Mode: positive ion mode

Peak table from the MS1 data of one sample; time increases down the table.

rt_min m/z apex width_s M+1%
9.22 183.958 3.0e0 7 -
9.22 244.887 2.0e0 4 -
9.23 466.232 2.2e1 5 -
9.23 112.956 1.4e1 8 -
9.23 303.894 9.1e0 5 -
9.24 154.988 2.3e1 8 -
9.24 110.521 4.1e0 4 -
9.24 131.971 4.1e0 7 -
9.25 125.970 3.0e0 3 -
9.26 176.974 4.1e0 5 -
9.26 116.984 2.0e0 5 -
9.27 419.236 2.2e1 4 -
9.27 201.018 8.0e0 6 -
9.27 101.967 3.0e0 3 -
9.27 102.508 3.0e0 6 -
9.28 475.268 6.1e0 5 -
9.28 409.164 3.5e1 4 -
9.28 139.988 2.2e1 15 -
9.28 369.174 1.0e1 4 -
9.28 434.258 6.1e0 5 -
9.29 204.974 6.1e0 4 -
9.29 321.878 2.0e0 4 -
9.30 488.269 1.0e1 5 -
9.31 241.888 2.3e1 5 -
9.31 111.521 1.5e1 17 -
9.31 101.005 3.0e0 6 -
9.32 115.965 1.9e1 3 -
9.32 112.519 1.1e1 8 -
9.33 100.507 2.1e1 4 -
9.33 129.963 7.1e0 2 -
9.33 140.961 6.1e0 6 -
9.33 114.013 4.1e0 9 -
9.34 130.007 1.0e1 6 -
9.34 153.013 5.1e0 4 -
9.34 182.990 1.3e1 5 -
9.34 101.504 5.1e0 3 -
9.35 169.979 1.5e1 8 -
9.35 140.995 1.5e1 9 -
9.37 102.128 4.1e0 7 -
9.38 100.012 6.1e0 6 -
9.39 115.966 2.7e1 12 -
9.39 112.962 2.0e1 8 -
9.39 303.891 1.2e1 7 -
9.39 144.986 8.1e0 4 -
9.39 125.966 6.1e0 5 -
9.39 113.013 1.0e1 5 -
9.39 110.517 5.1e0 3 -
9.39 101.510 4.1e0 5 -
9.40 246.886 3.0e0 5 -
9.41 131.930 3.0e0 3 -
9.42 111.521 2.1e1 6 -
9.43 101.510 4.1e0 5 -
9.43 202.011 2.0e0 3 -
9.46 138.976 6.4e0 4 -
9.46 110.521 4.1e0 4 -
9.50 159.972 1.0e1 4 -
9.50 153.949 3.0e0 5 -
9.50 113.011 9.1e0 4 -
9.50 129.953 5.1e0 3 -
9.50 102.014 4.1e0 6 -
9.52 169.986 2.0e1 3 -
9.52 260.894 6.1e0 5 -
9.53 111.982 2.1e1 5 -
9.53 117.939 8.9e0 5 -
9.55 143.965 1.8e1 6 -
9.55 165.988 8.1e0 9 -
9.56 184.978 1.8e1 4 -
9.56 112.958 1.6e1 6 -
9.56 130.008 7.1e0 4 -
9.57 126.964 8.1e0 6 -
9.58 140.996 1.1e1 5 -
9.58 160.964 4.1e0 3 -
9.58 124.089 2.0e0 4 -
9.60 102.088 4.1e0 6 -
9.61 169.981 1.7e1 6 -
9.61 145.940 1.2e1 8 -
9.61 140.964 7.1e0 3 -
9.61 109.026 4.4e0 3 -
9.61 391.805 2.0e0 4 -
9.63 142.991 7.1e0 7 -
9.63 101.505 5.2e0 6 -
9.64 113.018 1.4e1 15 -
9.64 153.990 8.1e0 6 -
9.65 258.891 1.4e1 5 -
9.65 137.987 6.1e0 4 -
9.66 165.993 9.1e0 6 -
9.67 143.959 2.0e1 7 -
9.67 117.934 6.0e0 7 -
9.68 100.956 3.0e0 4 -
9.69 125.973 3.0e0 6 -
9.70 301.896 3.0e0 4 -
9.72 111.986 2.0e1 7 -
9.72 184.989 1.5e1 3 -
9.72 144.986 8.1e0 5 -
9.72 130.015 7.1e0 5 -
9.72 293.208 3.0e0 3 -
9.72 154.993 1.8e1 3 -
9.72 185.990 5.1e0 7 -
9.72 176.970 5.1e0 7 -
9.72 146.975 4.1e0 4 -
9.73 169.986 1.4e1 7 -
9.74 183.080 1.5e1 4 -
9.74 126.959 6.1e0 3 -
9.75 102.507 5.1e0 5 -
9.76 303.891 1.0e1 5 -
9.76 101.008 7.9e0 4 -
9.76 242.893 7.1e0 4 -
9.76 160.961 4.1e0 5 -
9.76 391.303 2.0e0 4 -
9.78 110.519 7.9e0 8 -
9.78 110.963 4.1e0 4 -
9.78 350.253 4.1e0 5 -
9.81 111.521 2.4e1 8 -
9.81 124.956 4.1e0 4 -
9.82 153.980 1.1e1 5 -
9.83 184.987 2.0e1 4 -
9.83 113.014 1.5e1 4 -
9.84 241.886 2.2e1 10 -
9.84 204.967 7.0e0 3 -
9.85 169.978 2.0e1 3 -
9.85 101.962 4.1e0 4 -
9.86 370.816 5.1e0 2 -
9.88 111.986 2.0e1 6 -
9.88 156.961 9.0e0 8 -
9.88 167.983 3.0e0 4 -
9.89 112.960 1.4e1 9 -
9.89 127.968 3.0e0 8 -
9.89 204.971 6.1e0 4 -
9.90 139.991 2.5e1 3 -
9.90 112.521 1.2e1 6 -
9.93 171.999 1.3e1 5 -
9.93 101.509 6.1e0 4 -
9.93 102.034 3.5e0 3 -
9.94 288.893 4.1e0 3 -
9.94 223.996 8.1e0 3 -
9.95 142.991 6.9e0 6 -
9.95 137.993 6.1e0 5 -
9.95 131.962 6.1e0 4 -
9.97 318.308 4.1e0 2 -
9.98 112.964 1.4e1 4 -
9.99 165.990 8.1e0 3 -
10.00 117.964 1.0e1 7 -
10.00 100.012 9.1e0 9 -
10.00 182.193 5.1e0 6 -
10.00 130.012 8.1e0 8 -
10.00 101.012 7.1e0 5 -
10.00 138.996 3.0e0 4 -
10.00 257.892 2.0e0 4 -
10.01 153.013 3.5e0 5 -
10.04 116.983 2.0e0 5 -
10.05 100.511 3.2e1 10 -
10.05 337.239 9.1e0 3 -
10.05 112.522 9.1e0 6 -
10.05 153.985 7.1e0 4 -
10.06 113.016 1.4e1 3 -
10.07 101.507 7.2e0 4 -
10.07 111.115 4.1e0 5 -
10.08 142.992 8.1e0 3 -
10.08 114.019 6.1e0 2 -
10.08 102.029 6.1e0 6 -
10.08 297.243 5.1e0 3 -
10.09 124.954 5.1e0 5 -
10.09 171.151 2.0e0 5 -
10.10 111.518 1.8e1 8 -
10.10 111.985 1.4e1 4 -
10.11 191.182 7.1e0 9 -
10.12 110.520 1.0e1 3 -
10.13 337.239 1.6e1 8 -
10.13 170.972 4.1e0 4 -
10.13 460.291 3.0e0 5 -
10.14 165.993 1.0e1 4 -
10.14 199.997 8.1e0 4 -
10.14 143.043 4.1e0 4 -
10.16 110.020 3.5e1 88 -
10.16 115.968 2.2e1 12 -
10.16 141.006 8.1e0 4 -
10.16 101.072 9.1e0 5 -
10.16 275.894 7.1e0 4 -
10.16 391.308 7.1e0 7 -
10.16 101.015 6.7e0 4 -
10.16 127.978 3.0e0 4 -
10.17 100.511 2.5e1 15 -
10.17 145.951 1.7e1 3 -
10.17 191.182 7.1e0 9 -
10.17 830.253 2.0e0 5 -
10.18 112.519 1.3e1 9 -
10.18 114.020 5.1e0 3 -
10.19 145.935 7.1e0 5 -
10.19 268.876 3.0e0 4 -
10.19 119.089 2.0e0 6 -
10.20 241.894 2.3e1 10 26
10.20 498.315 7.1e0 3 -
10.20 242.890 5.1e0 5 -
10.21 154.995 1.7e1 5 -
10.21 143.960 1.4e1 3 -
10.21 354.274 1.1e1 5 -
10.21 199.158 3.0e0 5 -
10.22 111.984 1.9e1 4 -
10.22 112.519 1.3e1 9 -
10.22 102.085 5.1e0 3 -
10.23 350.259 4.8e0 5 -
10.25 144.991 4.1e0 5 -
10.25 137.965 3.0e0 4 -
10.26 111.523 2.4e1 13 -
10.26 659.362 1.0e1 7 -
10.27 223.999 7.1e0 3 -
10.27 102.512 3.0e0 3 -
10.28 130.011 7.1e0 5 -
10.28 101.512 3.0e0 4 -
10.29 112.960 1.4e1 4 -
10.30 102.090 8.1e0 7 -
10.31 258.895 1.3e1 4 -
10.31 243.890 7.9e0 4 -
10.31 131.977 2.0e0 3 -
10.32 158.006 1.2e1 3 -
10.32 165.986 7.5e0 5 -
10.32 101.014 5.1e0 6 -
10.32 347.300 5.1e0 3 -
10.33 159.966 1.5e1 4 -
10.33 169.979 1.2e1 2 -
10.33 111.114 5.1e0 3 -
10.33 195.133 2.0e0 8 -
10.33 117.961 1.0e1 5 -
10.34 100.013 1.2e1 12 -
10.34 520.336 1.1e1 4 -
10.34 102.126 3.0e0 4 -
10.35 477.292 8.1e0 6 -
10.35 256.897 4.1e0 3 -
10.35 199.995 4.1e0 5 -
10.36 111.983 2.1e1 8 -
10.36 182.194 5.1e0 5 -
10.36 100.963 4.1e0 5 -
10.36 677.372 4.1e0 5 -
10.37 101.071 6.1e0 4 -
10.39 184.984 2.5e1 6 -
10.39 111.523 2.1e1 5 -
10.39 158.007 1.9e1 10 -
10.39 659.371 1.2e1 8 -
10.39 111.121 4.1e0 2 -
10.41 154.997 1.8e1 6 -
10.42 113.016 1.5e1 11 -
10.43 139.993 2.8e1 7 -
10.43 110.021 3.5e1 4 -
10.43 261.227 1.6e1 5 -
10.43 100.953 3.0e0 5 -
10.44 124.960 3.0e0 4 -
10.45 354.275 1.9e1 4 -
10.45 101.074 6.1e0 4 -
10.45 131.966 3.0e0 7 -
10.45 208.937 3.0e0 5 -
10.46 699.365 2.4e1 4 -
10.46 184.987 2.0e1 3 -
10.46 117.955 7.3e0 3 -
10.46 236.958 6.1e0 3 -
10.47 127.973 4.1e0 6 -
10.48 261.222 1.3e1 5 -
10.48 477.291 1.1e1 2 -
10.49 143.963 2.0e1 13 -
10.49 145.932 1.2e1 4 -
10.49 127.963 4.1e0 4 -
10.49 113.021 1.6e1 3 -
10.49 195.916 4.1e0 3 -
10.49 728.312 4.1e0 2 -
10.49 109.020 3.0e0 4 -
10.49 129.041 3.0e0 9 -
10.50 115.967 2.2e1 11 -
10.51 303.892 1.0e1 4 -
10.51 178.998 5.1e0 2 -
10.51 571.220 5.1e0 3 -
10.52 154.992 1.9e1 7 -
10.52 731.292 1.7e1 2 -
10.52 223.991 4.1e0 4 -
10.53 241.890 2.3e1 4 -
10.53 260.885 5.1e0 4 -
10.54 111.522 2.1e1 12 -
10.54 156.994 1.3e1 6 -
10.54 165.989 9.5e0 5 -
10.54 156.961 8.1e0 4 -
10.54 111.755 2.0e0 4 -
10.54 102.024 9.1e0 5 -
10.54 182.194 5.1e0 3 -
10.55 101.510 6.8e0 11 -
10.55 272.896 3.0e0 5 -
10.56 112.520 1.4e1 4 -
10.58 112.961 1.1e1 4 -
10.59 335.258 1.6e1 5 -
10.60 241.888 2.7e1 9 -
10.60 520.291 2.4e1 5 -
10.60 111.982 1.8e1 8 -
10.60 147.962 9.1e0 5 -
10.60 262.857 4.1e0 2 -
10.61 115.969 2.4e1 4 -
10.61 140.999 1.1e1 3 -
10.62 113.016 1.5e1 17 -
10.62 497.304 5.1e0 3 -
10.63 492.278 1.1e1 6 -
10.63 156.974 1.0e1 6 -
10.63 101.071 8.1e0 7 -
10.64 110.525 6.5e0 4 -
10.64 284.912 5.5e0 5 -
10.65 163.998 4.1e0 5 -
10.65 113.020 1.3e1 6 -
10.65 695.433 6.1e0 3 -
10.65 256.933 3.0e0 5 -
10.66 100.011 1.1e1 5 -
10.67 139.989 3.6e1 11 -
10.68 112.973 5.9e0 4 -
10.69 102.016 4.1e0 4 -
10.69 129.043 4.1e0 5 -
10.70 112.958 8.0e0 5 -
10.70 155.985 4.1e0 4 -
10.71 730.301 1.7e1 3 -
10.72 165.993 9.1e0 5 -
10.72 110.525 6.1e0 4 -
10.72 124.959 4.4e0 4 -
10.73 699.368 9.1e0 4 -
10.73 130.011 7.1e0 8 -
10.73 100.963 6.2e0 6 -
10.73 101.510 5.8e0 3 -
10.73 368.148 5.4e0 9 -
10.73 102.514 3.0e0 3 -
10.74 140.958 8.1e0 3 -
10.74 187.973 4.1e0 5 -
10.75 163.992 6.1e0 4 -
10.76 143.959 2.0e1 4 -
10.76 112.518 1.9e1 6 -
10.76 243.885 9.1e0 4 -
10.77 169.986 1.1e1 5 -
10.77 208.949 3.0e0 6 -
10.78 101.076 8.0e0 4 -
10.78 125.969 6.1e0 4 -
10.79 111.522 2.3e1 9 -
10.79 242.887 6.1e0 3 -
10.79 124.946 3.0e0 4 -
10.79 100.329 2.0e0 4 -
10.80 153.985 7.1e0 6 -
10.82 113.020 1.7e1 4 -
10.82 213.892 5.1e0 4 -
10.82 114.021 4.1e0 6 -
10.82 187.953 4.1e0 7 -
10.82 146.975 4.1e0 4 -
10.82 241.886 2.7e1 9 -
10.82 278.228 2.5e1 3 -
10.82 114.015 4.1e0 3 -
10.82 127.978 4.1e0 3 -
10.83 154.995 2.0e1 3 -
10.83 144.992 8.1e0 5 -
10.84 101.007 5.1e0 4 -
10.85 476.278 3.0e1 11 -
10.85 112.092 3.0e0 6 -
10.86 142.982 1.7e1 4 -
10.87 258.893 1.3e1 5 -
10.87 100.013 1.3e1 4 -
10.87 101.011 6.1e0 6 -
10.87 114.967 5.1e0 5 -
10.87 115.965 2.3e1 16 -
10.87 112.958 1.1e1 5 -
10.88 165.984 8.1e0 9 -
10.89 242.892 7.1e0 4 -
10.89 101.506 5.1e0 9 -
10.90 111.979 1.4e1 4 -
10.90 101.069 1.0e1 5 -
10.90 110.519 8.1e0 8 -
10.91 519.328 3.1e1 6 -
10.91 143.965 2.6e1 7 -
10.91 128.026 3.0e0 3 -
10.92 112.521 1.5e1 8 -
10.92 159.968 1.1e1 4 -
10.92 144.978 7.4e0 3 -
10.92 146.939 2.0e0 4 -
10.93 163.985 8.0e0 2 -
10.93 306.877 4.1e0 5 -
10.93 142.963 7.1e0 5 -
10.94 113.016 1.7e1 10 -
10.95 128.956 3.2e1 11 -
10.95 145.954 1.6e1 3 -
10.95 109.522 2.0e0 6 -
10.96 241.889 2.5e1 6 -
10.96 165.992 9.5e0 5 -
10.96 358.810 3.0e0 5 -
10.98 111.521 2.4e1 14 -
10.98 102.514 4.1e0 5 -
10.98 188.975 3.0e0 4 -
10.98 112.517 1.8e1 4 -
10.98 181.991 4.1e0 4 -
11.00 140.999 1.9e1 8 -
11.00 101.072 1.0e1 5 -
11.00 149.024 4.1e0 5 -
11.02 113.019 1.3e1 7 -
11.02 144.987 1.0e1 5 -
11.03 167.983 2.0e0 3 -
11.04 111.983 1.8e1 10 -
11.04 145.934 1.3e1 6 -
11.04 102.029 5.1e0 7 -
11.04 102.128 4.1e0 4 -
11.05 117.961 1.0e1 4 -
11.05 223.992 9.1e0 5 -
11.05 199.993 6.1e0 3 -
11.05 150.004 2.0e0 4 -
11.06 171.988 7.1e0 6 -
